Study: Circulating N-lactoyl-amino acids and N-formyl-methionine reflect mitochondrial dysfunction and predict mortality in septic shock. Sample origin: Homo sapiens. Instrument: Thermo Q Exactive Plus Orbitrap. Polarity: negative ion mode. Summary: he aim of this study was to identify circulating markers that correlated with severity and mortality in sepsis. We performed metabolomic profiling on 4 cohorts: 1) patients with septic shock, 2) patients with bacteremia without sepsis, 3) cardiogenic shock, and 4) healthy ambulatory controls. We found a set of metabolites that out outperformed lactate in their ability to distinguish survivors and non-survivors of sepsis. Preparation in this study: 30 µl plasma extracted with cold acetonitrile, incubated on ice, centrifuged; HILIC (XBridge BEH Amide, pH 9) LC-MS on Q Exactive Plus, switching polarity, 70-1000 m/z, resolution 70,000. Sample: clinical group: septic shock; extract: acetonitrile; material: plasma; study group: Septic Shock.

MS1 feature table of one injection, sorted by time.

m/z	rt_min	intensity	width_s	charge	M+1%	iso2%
208.046	4.84	9.3e4	6	-	-	-
216.981	4.84	8.1e4	9	-	-	-
215.104	4.86	8.7e5	6	-	-	-
473.085	4.86	6.2e5	3	-	-	-
350.109	4.86	4.9e5	6	1	20	-
504.136	4.86	4.5e5	6	-	-	-
296.135	4.86	4.3e5	5	-	-	-
198.075	4.86	4.2e5	6	-	-	-
134.028	4.86	4.0e5	7	-	-	-
109.028	4.86	3.2e5	7	-	-	-
117.069	4.86	3.1e5	6	-	-	-
520.113	4.86	2.9e5	5	-	-	-
473.141	4.86	2.7e5	5	-	-	-
426.013	4.86	2.5e5	5	-	-	-
576.193	4.86	2.3e5	5	-	-	-
381.067	4.86	2.0e5	8	-	-	-
197.093	4.86	1.7e5	3	-	-	-
336.112	4.86	1.7e5	5	-	-	-
423.093	4.86	1.6e5	12	-	-	-
246.992	4.86	1.3e5	9	-	-	-
156.053	4.86	1.2e5	14	-	-	-
357.059	4.86	1.2e5	5	-	-	-
136.007	4.86	1.2e5	7	-	-	-
361.151	4.86	8.5e4	16	-	-	-
220.065	4.88	1.1e6	6	-	-	-
74.025	4.88	7.1e5	7	-	-	-
291.109	4.88	6.2e5	5	-	-	-
294.102	4.88	4.9e5	15	1	12	-
104.036	4.88	3.6e5	6	-	-	-
79.957	4.88	3.5e5	3	-	-	-
708.175	4.88	2.8e5	5	-	-	-
429.176	4.88	2.7e5	5	-	-	-
84.046	4.88	2.7e5	6	-	-	-
205.090	4.88	2.5e5	5	-	-	-
176.002	4.88	2.4e5	12	-	-	-
218.103	4.88	2.2e5	7	-	-	-
227.997	4.88	1.9e5	3	-	-	-
421.009	4.88	1.9e5	6	-	-	-
202.018	4.88	1.7e5	6	-	-	-
377.097	4.88	1.6e5	5	-	-	-
299.077	4.88	1.5e5	5	-	-	-
108.022	4.88	1.5e5	5	-	-	-
245.971	4.88	1.2e5	7	-	-	-
542.137	4.88	1.2e5	6	-	-	-
358.872	4.88	1.1e5	7	-	-	-
147.043	4.88	1.1e5	8	-	-	-
307.013	4.88	9.8e4	8	-	-	-
687.170	4.88	9.8e4	5	-	-	-
340.104	4.88	8.4e4	6	-	-	-
377.146	4.88	8.1e4	12	-	-	-
116.035	4.90	1.4e6	6	-	-	-
174.077	4.90	1.3e6	6	1	7	-
271.004	4.90	9.9e5	6	-	-	-
249.022	4.90	5.7e5	5	-	-	-
553.123	4.90	3.9e5	6	-	-	-
277.002	4.90	3.2e5	14	-	-	-
194.057	4.90	2.4e5	6	-	-	-
206.049	4.90	2.2e5	6	-	-	-
129.032	4.90	2.1e5	6	-	-	-
227.961	4.90	1.9e5	5	-	-	-
220.976	4.90	1.4e5	6	-	-	-
517.136	4.90	1.1e5	9	-	-	-
888.182	4.90	9.9e4	5	-	-	-
125.007	4.90	8.3e4	5	-	-	-
206.960	4.92	1.6e6	7	1	8	-
109.029	4.92	1.4e6	6	-	-	-
506.095	4.92	7.7e5	6	1	19	-
459.024	4.92	6.1e5	6	1	24	-
537.146	4.92	3.2e5	7	1	33	-
79.914	4.92	3.1e5	5	-	-	-
89.777	4.92	2.6e5	7	-	-	-
88.041	4.92	2.5e5	7	-	-	-
551.126	4.92	1.9e5	5	-	-	-
197.013	4.92	1.3e5	7	-	-	-
183.066	4.92	1.3e5	9	-	-	-
253.039	4.92	9.6e4	6	-	-	-
535.131	4.92	8.6e4	5	-	-	-
158.046	4.94	1.5e6	8	1	5	-
185.057	4.94	1.3e6	6	-	-	-
741.186	4.94	6.7e5	6	1	33	-
441.102	4.94	6.1e5	12	1	19	-
223.098	4.94	4.2e5	6	-	-	-
399.130	4.94	3.1e5	5	-	-	-
179.108	4.94	3.1e5	6	-	-	-
199.038	4.94	2.9e5	6	-	-	-
439.055	4.94	2.7e5	5	-	-	-
473.110	4.94	2.1e5	7	-	-	-
229.083	4.94	1.9e5	7	-	-	-
145.051	4.94	1.6e5	10	-	-	-
523.130	4.94	1.5e5	5	-	-	-
483.114	4.94	1.3e5	7	-	-	-
338.053	4.94	1.2e5	7	-	-	-
457.076	4.94	8.3e4	5	-	-	-
529.192	4.96	3.5e5	5	-	-	-
292.140	4.96	2.9e5	7	-	-	-
242.103	4.96	2.2e5	8	-	-	-
379.069	4.96	2.0e5	6	-	-	-
226.987	4.96	1.9e5	10	-	-	-
234.992	4.96	1.9e5	5	-	-	-
547.147	4.96	1.7e5	8	-	-	-
298.160	4.96	1.1e5	6	-	-	-
425.144	4.96	1.0e5	7	-	-	-
182.010	4.98	9.5e5	3	-	-	-
179.038	4.98	8.4e5	6	-	-	-
247.094	4.98	8.2e5	5	-	-	-
138.020	4.98	7.4e5	6	-	-	-
102.056	4.98	6.9e5	7	-	-	-
204.088	4.98	6.2e5	5	-	-	-
293.069	4.98	5.3e5	3	-	-	-
301.057	4.98	4.9e5	6	-	-	-
326.109	4.98	4.4e5	10	-	-	-
192.034	4.98	3.7e5	6	-	-	-
106.023	4.98	3.6e5	12	-	-	-
337.095	4.98	2.4e5	5	-	-	-
94.030	4.98	2.4e5	5	-	-	-
258.098	4.98	1.9e5	5	-	-	-
158.119	4.98	1.9e5	5	-	-	-
309.119	4.98	1.3e5	5	-	-	-
123.056	4.98	9.5e4	6	-	-	-
107.024	4.98	9.1e4	13	-	-	-
164.028	4.98	7.9e4	17	-	-	-
160.061	5.00	1.5e6	10	-	-	-
103.004	5.00	1.1e6	48	-	-	-
142.051	5.00	1.0e6	6	-	-	-
225.077	5.00	9.4e5	5	-	-	-
201.113	5.00	9.0e5	10	-	-	-
287.161	5.00	9.0e5	5	-	-	-
118.041	5.00	7.4e5	5	-	-	-
155.002	5.00	6.9e5	53	-	-	-
343.067	5.00	5.7e5	12	-	-	-
241.980	5.00	4.4e5	5	-	-	-
245.139	5.00	4.0e5	5	-	-	-
298.060	5.00	3.7e5	5	-	-	-
244.083	5.00	2.1e5	6	-	-	-
230.115	5.00	2.0e5	7	-	-	-
553.229	5.00	1.5e5	5	-	-	-
134.895	5.00	1.4e5	20	-	-	-
202.109	5.00	1.2e5	5	-	-	-
223.061	5.00	1.0e5	5	-	-	-
206.010	5.00	9.8e4	9	-	-	-
174.060	5.00	9.5e4	5	-	-	-
128.072	5.02	7.4e5	6	-	-	-
177.077	5.02	2.9e5	15	-	-	-
195.066	5.02	1.4e5	7	-	-	-
136.051	5.04	1.1e6	3	-	-	-
196.059	5.04	7.8e5	5	-	-	-
256.997	5.04	6.7e5	5	-	-	-
471.112	5.04	6.5e5	6	-	-	-
454.093	5.04	5.3e5	5	-	-	-
306.101	5.04	4.1e5	8	-	-	-
278.982	5.04	3.7e5	6	-	-	-
369.055	5.04	3.0e5	5	-	-	-
469.065	5.04	2.2e5	5	-	-	-
300.139	5.06	1.4e6	6	-	-	-
202.072	5.06	1.1e6	8	-	-	-
170.968	5.06	7.7e5	7	-	-	-
275.108	5.06	4.7e5	13	-	-	-
296.134	5.06	4.5e5	8	-	-	-
389.083	5.06	3.0e5	6	-	-	-
303.099	5.06	2.8e5	5	-	-	-
264.072	5.06	2.8e5	16	-	-	-
123.046	5.06	1.9e5	6	-	-	-
332.118	5.06	1.7e5	5	-	-	-
72.015	5.06	1.6e5	3	-	-	-
176.039	5.08	1.4e6	6	-	-	-
90.986	5.08	1.3e6	5	-	-	-
269.088	5.08	1.2e6	13	-	-	-
405.104	5.08	1.1e6	6	1	22	-
160.025	5.08	9.4e5	17	-	-	-
336.073	5.08	9.1e5	5	-	-	-
314.119	5.08	7.7e5	6	-	-	-
199.098	5.08	7.3e5	7	-	-	-
256.119	5.08	5.6e5	3	-	-	-
236.060	5.08	5.0e5	8	-	-	-
286.057	5.08	4.5e5	7	-	-	-
211.039	5.08	4.2e5	5	-	-	-
308.081	5.08	2.8e5	9	-	-	-
304.087	5.08	2.7e5	7	-	-	-
341.091	5.08	2.6e5	9	-	-	-
164.072	5.08	2.5e5	6	-	-	-
278.118	5.08	2.2e5	10	-	-	-
291.103	5.08	2.1e5	6	-	-	-
131.032	5.08	2.1e5	10	-	-	-
180.034	5.10	1.7e6	6	-	-	-
228.099	5.10	1.7e6	5	-	-	-
185.057	5.10	1.5e6	6	-	-	-
356.101	5.10	1.4e6	8	1	26	-
189.077	5.10	1.2e6	5	-	-	-
220.050	5.10	1.2e6	12	-	-	-
116.929	5.10	1.1e6	15	-	-	-
507.208	5.10	1.0e6	5	-	-	-
187.036	5.10	9.1e5	9	-	-	-
210.088	5.10	8.2e5	9	-	-	-
200.986	5.10	7.1e5	6	-	-	-
219.045	5.10	6.6e5	6	-	-	-
360.131	5.10	6.3e5	8	-	-	-
231.098	5.10	6.2e5	10	-	-	-
351.141	5.10	6.0e5	8	-	-	-
239.060	5.10	5.9e5	6	-	-	-
362.123	5.10	5.8e5	5	-	-	-
73.020	5.10	5.8e5	7	-	-	-
171.077	5.10	5.6e5	10	-	-	-
242.052	5.10	5.6e5	12	-	-	-
130.051	5.10	5.5e5	12	-	-	-
379.161	5.10	5.4e5	6	-	-	-
241.093	5.10	5.4e5	6	-	-	-
349.125	5.10	5.3e5	10	-	-	-
403.161	5.10	5.2e5	7	-	-	-
195.033	5.10	4.8e5	13	-	-	-
304.071	5.10	4.7e5	7	-	-	-
285.083	5.10	4.5e5	10	-	-	-
365.120	5.10	4.3e5	3	-	-	-
207.051	5.10	4.2e5	14	-	-	-
401.145	5.10	4.0e5	5	-	-	-
541.265	5.10	3.9e5	9	-	-	-
126.003	5.10	3.8e5	7	-	-	-
248.072	5.10	3.0e5	14	-	-	-
143.023	5.10	2.6e5	13	-	-	-
366.151	5.10	2.6e5	5	-	-	-
318.114	5.12	1.3e6	5	-	-	-
133.051	5.12	1.2e6	5	-	-	-
485.166	5.12	1.0e6	3	-	-	-
250.072	5.12	1.0e6	5	-	-	-
217.083	5.12	9.4e5	5	-	-	-
305.119	5.12	9.4e5	5	-	-	-
86.025	5.12	7.3e5	6	-	-	-
255.088	5.12	7.1e5	10	-	-	-
234.029	5.12	6.2e5	8	-	-	-
145.062	5.12	5.6e5	7	-	-	-
234.081	5.12	3.9e5	7	-	-	-
222.047	5.12	2.8e5	10	-	-	-
239.090	5.12	1.7e5	7	-	-	-
366.109	5.13	1.1e6	14	-	-	-
162.059	5.13	1.1e6	6	-	-	-
167.021	5.13	9.1e5	7	-	-	-
280.594	5.13	7.5e5	5	-	-	-
272.098	5.13	5.2e5	13	-	-	-
253.056	5.13	4.8e5	13	-	-	-
553.189	5.13	4.3e5	10	-	-	-
173.093	5.13	3.6e5	7	-	-	-
321.080	5.13	3.5e5	14	-	-	-
159.030	5.13	3.1e5	10	-	-	-
169.070	5.13	1.8e5	9	-	-	-
215.056	5.13	1.8e5	9	-	-	-
387.093	5.15	1.7e6	5	-	-	-
311.109	5.15	9.4e5	5	-	-	-
335.129	5.15	7.2e5	7	-	-	-
218.067	5.15	5.3e5	8	-	-	-
395.119	5.15	5.3e5	6	-	-	-
76.023	5.15	5.0e5	5	-	-	-
88.041	5.15	3.9e5	8	-	-	-
399.129	5.15	3.9e5	8	-	-	-
567.318	5.15	3.3e5	7	-	-	-
152.056	5.15	2.9e5	9	-	-	-
171.066	5.15	2.8e5	8	-	-	-
156.027	5.15	2.7e5	9	-	-	-
96.009	5.15	2.0e5	14	-	-	-
201.038	5.15	1.6e5	8	-	-	-
310.097	5.17	1.6e6	5	-	-	-
100.031	5.17	1.6e6	12	-	-	-
166.062	5.17	1.3e6	12	-	-	-
117.038	5.17	1.2e6	10	-	-	-
371.160	5.17	1.1e6	10	-	-	-
99.009	5.17	1.0e6	10	-	-	-
575.192	5.17	9.7e5	5	-	-	-
75.000	5.17	9.6e5	12	-	-	-
377.146	5.17	9.4e5	9	1	27	73
176.056	5.17	8.5e5	13	-	-	-
244.094	5.17	8.3e5	12	-	-	-
225.088	5.17	8.0e5	15	-	-	-
115.040	5.17	7.7e5	12	-	-	-
372.130	5.17	7.7e5	12	-	-	-
153.092	5.17	7.6e5	7	-	-	-
148.052	5.17	6.9e5	10	-	-	-
122.045	5.17	6.7e5	12	-	-	-
104.035	5.17	6.6e5	12	-	-	-
205.018	5.17	6.2e5	8	-	-	-
153.017	5.17	5.9e5	10	-	-	-
89.027	5.17	5.5e5	9	-	-	-
405.176	5.17	5.5e5	8	-	-	-
76.040	5.17	5.5e5	7	-	-	-
138.032	5.17	5.1e5	5	-	-	-
99.045	5.17	5.0e5	12	-	-	-
258.134	5.17	4.6e5	5	-	-	-
231.082	5.17	4.3e5	12	-	-	-
261.059	5.17	4.3e5	10	-	-	-
102.046	5.17	4.1e5	7	-	-	-
370.078	5.17	4.0e5	5	-	-	-
256.050	5.17	3.8e5	8	-	-	-
409.124	5.17	3.8e5	6	-	-	-
364.137	5.17	3.7e5	10	-	-	-
81.035	5.17	3.5e5	12	-	-	-
547.169	5.17	3.3e5	9	-	-	-
120.057	5.17	3.2e5	12	-	-	-
110.045	5.17	3.0e5	10	-	-	-
94.039	5.17	3.0e5	12	-	-	-
178.037	5.17	3.0e5	8	-	-	-
338.109	5.17	2.8e5	5	-	-	-
159.077	5.17	2.8e5	5	-	-	-
247.102	5.17	2.3e5	14	-	-	-
116.035	5.17	1.9e5	9	-	-	-
127.001	5.17	1.8e5	16	-	-	-
134.179	5.17	1.6e5	12	-	-	-
73.030	5.19	1.4e6	17	-	-	-
227.087	5.19	1.4e6	9	1	15	-
97.030	5.19	1.0e6	12	-	-	-
459.151	5.19	9.8e5	7	-	-	-
183.069	5.19	9.5e5	10	-	-	-
225.061	5.19	8.8e5	12	-	-	-
412.039	5.19	8.4e5	3	-	-	-
478.074	5.19	7.0e5	5	-	-	-
290.070	5.19	6.8e5	5	-	-	-
434.021	5.19	5.9e5	5	-	-	-
107.035	5.19	5.3e5	14	-	-	-
204.051	5.19	5.1e5	6	-	-	-
77.016	5.19	4.7e5	5	-	-	-
290.088	5.19	4.3e5	5	-	-	-
227.079	5.19	4.2e5	10	-	-	-
303.072	5.19	3.9e5	7	-	-	-
283.103	5.19	3.5e5	12	-	-	-
104.062	5.19	2.4e5	7	-	-	-
91.004	5.19	2.2e5	9	-	-	-
212.104	5.19	2.1e5	6	-	-	-
219.034	5.19	2.0e5	10	-	-	-
504.136	5.21	1.6e6	5	-	-	-
233.078	5.21	1.5e6	5	-	-	-
135.082	5.21	1.5e6	8	-	-	-
453.104	5.21	9.2e5	14	1	28	-
252.074	5.21	8.6e5	6	-	-	-
243.124	5.21	7.0e5	7	-	-	-
231.124	5.21	6.2e5	5	-	-	-
195.051	5.21	5.4e5	17	-	-	-
282.084	5.21	4.5e5	6	-	-	-
226.048	5.21	3.7e5	8	-	-	-
353.120	5.21	3.6e5	13	-	-	-
313.114	5.21	3.6e5	9	-	-	-
190.072	5.21	3.5e5	12	-	-	-
498.063	5.21	2.8e5	6	-	-	-
377.182	5.21	2.6e5	6	-	-	-
230.103	5.23	1.3e6	5	-	-	-
292.086	5.23	1.2e6	15	1	16	-
193.072	5.23	1.0e6	5	-	-	-
117.031	5.23	9.3e5	3	-	-	-
204.088	5.23	8.8e5	5	-	-	-
217.108	5.23	7.8e5	7	-	-	-
307.067	5.23	7.4e5	5	-	-	-
253.093	5.23	6.3e5	9	-	-	-
205.072	5.23	5.6e5	10	-	-	-
251.060	5.23	5.1e5	9	-	-	-
159.066	5.23	4.8e5	7	-	-	-
373.114	5.23	4.5e5	13	-	-	-
234.064	5.23	4.5e5	5	-	-	-
212.093	5.23	4.2e5	5	-	-	-
142.020	5.23	3.9e5	62	-	-	-
112.986	5.23	2.2e5	14	-	-	-
133.014	5.23	2.1e5	24	-	-	-
200.068	5.25	1.3e6	3	-	-	-
265.093	5.25	1.3e6	6	-	-	-
287.088	5.25	1.2e6	5	-	-	-
168.981	5.25	1.2e6	7	-	-	-
112.052	5.25	9.6e5	41	-	-	-
159.041	5.25	7.1e5	6	-	-	-
225.007	5.25	4.8e5	6	-	-	-
179.067	5.25	4.8e5	15	-	-	-
241.072	5.25	4.0e5	5	-	-	-
110.036	5.25	3.9e5	5	-	-	-
215.092	5.25	3.5e5	10	-	-	-
557.260	5.25	3.1e5	10	-	-	-
256.991	5.27	1.4e6	6	-	-	-
179.049	5.27	1.2e6	12	-	-	-
249.024	5.27	1.1e6	6	-	-	-
179.063	5.27	9.7e5	10	-	-	-
145.014	5.27	9.5e5	6	-	-	-
413.106	5.27	6.6e5	3	-	-	-
435.139	5.27	6.3e5	6	-	-	-
375.130	5.27	5.6e5	8	-	-	-
617.302	5.27	4.7e5	5	-	-	-
241.108	5.27	4.0e5	21	-	-	-
179.135	5.27	4.0e5	18	-	-	-
379.069	5.27	3.9e5	10	-	-	-
183.029	5.27	3.1e5	9	-	-	-
158.082	5.27	2.7e5	5	-	-	-
189.003	5.27	2.6e5	6	-	-	-
127.003	5.27	2.3e5	6	-	-	-
189.051	5.27	2.1e5	6	-	-	-
183.016	5.29	1.2e6	6	-	-	-
557.137	5.29	8.4e5	5	-	-	-
124.015	5.29	8.3e5	6	-	-	-
96.960	5.29	7.6e5	6	-	-	-
278.981	5.29	5.6e5	5	-	-	-
271.082	5.29	3.8e5	5	-	-	-
243.146	5.29	2.2e5	6	-	-	-
156.961	5.29	2.1e5	3	-	-	-
285.001	5.29	1.4e5	5	-	-	-
253.072	5.29	1.3e5	6	-	-	-
137.035	5.31	1.2e6	6	-	-	-
573.276	5.31	1.2e6	6	1	23	-
266.070	5.31	9.2e5	5	-	-	-
242.067	5.31	8.6e5	5	-	-	-
294.065	5.31	7.1e5	5	-	-	-
